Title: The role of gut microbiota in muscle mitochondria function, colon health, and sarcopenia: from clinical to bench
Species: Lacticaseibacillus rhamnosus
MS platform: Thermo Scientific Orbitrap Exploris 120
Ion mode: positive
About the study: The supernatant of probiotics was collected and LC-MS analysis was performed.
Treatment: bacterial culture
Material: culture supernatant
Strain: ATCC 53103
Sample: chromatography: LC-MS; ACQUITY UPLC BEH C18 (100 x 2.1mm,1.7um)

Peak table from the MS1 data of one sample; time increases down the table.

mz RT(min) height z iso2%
979.5 2.00 6.8e5 - -
1023.6 2.00 6.2e5 - -
760.4 2.00 6.0e5 - -
613.4 2.00 5.8e5 - -
609.7 2.00 5.2e5 - -
609.9 2.00 4.8e5 - -
499.3 2.00 4.6e5 - -
548.3 2.01 4.5e6 1 -
576.4 2.01 2.6e6 - -
663.4 2.01 2.3e6 - -
821.5 2.01 1.6e6 - -
821.2 2.01 1.5e6 - -
714.5 2.01 1.4e6 - -
674.8 2.01 1.4e6 - -
287.1 2.01 1.3e6 - -
821.9 2.01 1.3e6 - -
674.4 2.01 1.2e6 1 -
767.2 2.01 1.2e6 1 -
782.8 2.01 1.2e6 - -
376.2 2.01 1.1e6 - -
142.1 2.01 9.6e5 - -
635.4 2.01 9.6e5 - -
752.8 2.01 9.0e5 - -
521.3 2.01 8.6e5 - -
1019.1 2.01 7.0e5 - -
528.8 2.01 5.7e5 - -
204.1 2.01 5.5e5 - -
653.7 2.01 5.4e5 - -
728.5 2.01 5.2e5 - -
506.8 2.01 5.0e5 - -
865.9 2.01 4.8e5 - -
123.1 2.02 5.0e6 - -
259.1 2.02 1.6e6 - -
699.8 2.02 1.5e6 - -
437.2 2.02 1.1e6 - -
199.1 2.02 8.9e5 - -
744.1 2.02 7.0e5 - -
308.2 2.03 7.3e6 - -
216.1 2.03 1.7e6 - -
689.5 2.03 1.6e6 - -
635.9 2.03 5.4e5 - -
894.6 2.03 4.7e5 - -
570.4 2.04 3.4e6 1 -
797.2 2.04 2.0e6 - -
782.2 2.04 1.9e6 1 -
974.6 2.04 1.8e6 - -
703.8 2.04 1.8e6 - -
781.8 2.04 1.7e6 - -
714.8 2.04 1.4e6 - -
543.3 2.04 1.3e6 - -
729.5 2.04 1.3e6 - -
715.1 2.04 1.3e6 - -
729.8 2.04 1.3e6 - -
525.3 2.04 1.2e6 - -
836.2 2.04 1.2e6 - -
149.1 2.04 1.1e6 - -
826.2 2.04 9.3e5 - -
539.3 2.04 7.1e5 - -
393.2 2.04 6.8e5 - -
1046.7 2.04 6.5e5 - -
525.8 2.04 6.0e5 - -
786.0 2.04 6.0e5 - -
808.5 2.04 5.3e5 - -
786.6 2.04 4.9e5 - -
181.1 2.06 4.4e6 1 -
215.1 2.06 2.4e6 - -
796.8 2.06 2.1e6 - -
570.9 2.06 1.9e6 - -
1062.6 2.06 1.8e6 - -
704.1 2.06 1.8e6 - -
729.1 2.06 1.5e6 - -
550.8 2.06 1.1e6 - -
716.4 2.06 1.0e6 - -
739.1 2.06 7.3e5 - -
819.5 2.06 6.4e5 - -
1099.7 2.06 6.0e5 1 -
781.5 2.06 4.9e5 - -
718.5 2.07 1.1e6 1 -
547.8 2.07 6.5e5 - -
841.2 2.07 5.4e5 - -
707.9 2.07 5.2e5 - -
773.5 2.07 5.2e5 1 -
1018.6 2.08 1.8e6 1 27
1067.6 2.08 6.1e5 1 -
261.1 2.09 3.8e6 - -
592.4 2.09 2.5e6 - -
564.8 2.09 2.5e6 1 -
283.1 2.09 2.3e6 - -
542.8 2.09 2.1e6 - -
783.2 2.09 1.9e6 - -
592.9 2.09 1.6e6 - -
237.2 2.09 1.5e6 - -
718.8 2.09 1.3e6 - -
547.3 2.09 1.2e6 - -
250.1 2.09 1.1e6 - -
1063.6 2.09 1.1e6 - -
561.3 2.09 8.2e5 - -
1121.7 2.09 7.9e5 1 -
701.3 2.09 6.7e5 - -
1108.7 2.09 5.4e5 - -
1144.2 2.09 5.2e5 - -
768.8 2.10 2.9e6 - -
598.4 2.10 2.2e6 - -
768.5 2.10 2.0e6 1 -
572.8 2.10 1.7e6 - -
679.4 2.10 1.7e6 - -
769.2 2.10 1.6e6 - -
841.2 2.10 1.6e6 - -
754.2 2.10 1.5e6 - -
657.4 2.10 1.5e6 - -
565.3 2.10 1.4e6 - -
733.1 2.10 1.3e6 - -
551.2 2.10 1.3e6 - -
733.5 2.10 1.3e6 - -
743.8 2.10 1.2e6 - -
767.8 2.10 1.1e6 - -
594.8 2.10 1.0e6 - -
819.4 2.10 1.0e6 - -
744.5 2.10 1.0e6 - -
707.4 2.10 9.8e5 - -
819.2 2.10 9.4e5 - -
657.9 2.10 9.1e5 - -
573.3 2.10 8.7e5 - -
758.5 2.10 8.3e5 - -
772.5 2.10 8.3e5 - -
759.5 2.10 8.2e5 - -
744.1 2.10 7.5e5 - -
583.3 2.10 6.6e5 - -
830.6 2.10 6.4e5 - -
1144.7 2.10 6.2e5 - -
924.6 2.10 5.7e5 - -
266.1 2.10 5.0e5 - -
653.9 2.10 4.6e5 - -
167.1 2.11 9.0e5 - -
129.1 2.12 4.7e6 - -
307.0 2.12 3.5e6 - -
211.1 2.12 1.5e6 - -
773.2 2.12 8.5e5 1 -
308.2 2.13 5.3e6 - -
797.8 2.13 4.9e6 - -
783.5 2.13 4.6e6 1 -
783.2 2.13 4.2e6 1 -
811.5 2.13 3.9e6 - -
783.8 2.13 3.1e6 - -
541.8 2.13 2.9e6 - -
397.2 2.13 2.7e6 1 -
594.8 2.13 2.2e6 1 -
586.4 2.13 2.2e6 - -
811.2 2.13 2.1e6 - -
614.4 2.13 2.0e6 - -
587.3 2.13 1.9e6 - -
796.5 2.13 1.9e6 - -
773.8 2.13 1.2e6 - -
614.9 2.13 1.1e6 - -
830.3 2.13 1.0e6 - -
747.8 2.13 1.0e6 - -
605.4 2.13 1.0e6 - -
758.8 2.13 9.3e5 - -
748.5 2.13 9.2e5 - -
819.6 2.13 8.6e5 - -
852.3 2.13 8.4e5 - -
730.1 2.13 8.2e5 - -
605.9 2.13 7.6e5 - -
787.5 2.13 7.3e5 - -
486.2 2.13 7.0e5 - -
786.9 2.13 5.0e5 - -
199.1 2.13 4.8e5 - -
245.1 2.14 5.2e6 1 -
217.1 2.14 3.3e6 - -
798.5 2.14 3.1e6 - -
616.8 2.14 2.7e6 1 -
239.1 2.14 1.9e6 - -
797.5 2.14 1.6e6 - -
249.1 2.14 1.3e6 - -
595.3 2.14 1.3e6 - -
273.1 2.14 1.2e6 - -
701.9 2.14 8.8e5 - -
762.8 2.14 8.5e5 - -
852.8 2.14 8.5e5 - -
636.9 2.14 8.4e5 - -
759.1 2.14 8.3e5 - -
787.2 2.14 8.3e5 - -
774.5 2.14 7.0e5 - -
778.5 2.14 4.8e5 - -
789.8 2.14 4.7e5 - -
576.3 2.16 2.0e6 1 -
267.1 2.16 1.1e6 - -
817.5 2.16 6.0e5 - -
851.9 2.16 5.7e5 - -
812.5 2.17 7.2e6 1 -
813.2 2.17 6.8e6 - -
798.2 2.17 4.9e6 1 -
123.1 2.17 4.3e6 - -
826.2 2.17 4.1e6 - -
575.8 2.17 3.8e6 1 -
630.9 2.17 2.5e6 - -
638.8 2.17 2.1e6 - -
591.4 2.17 2.1e6 - -
636.4 2.17 1.9e6 1 -
812.2 2.17 1.8e6 - -
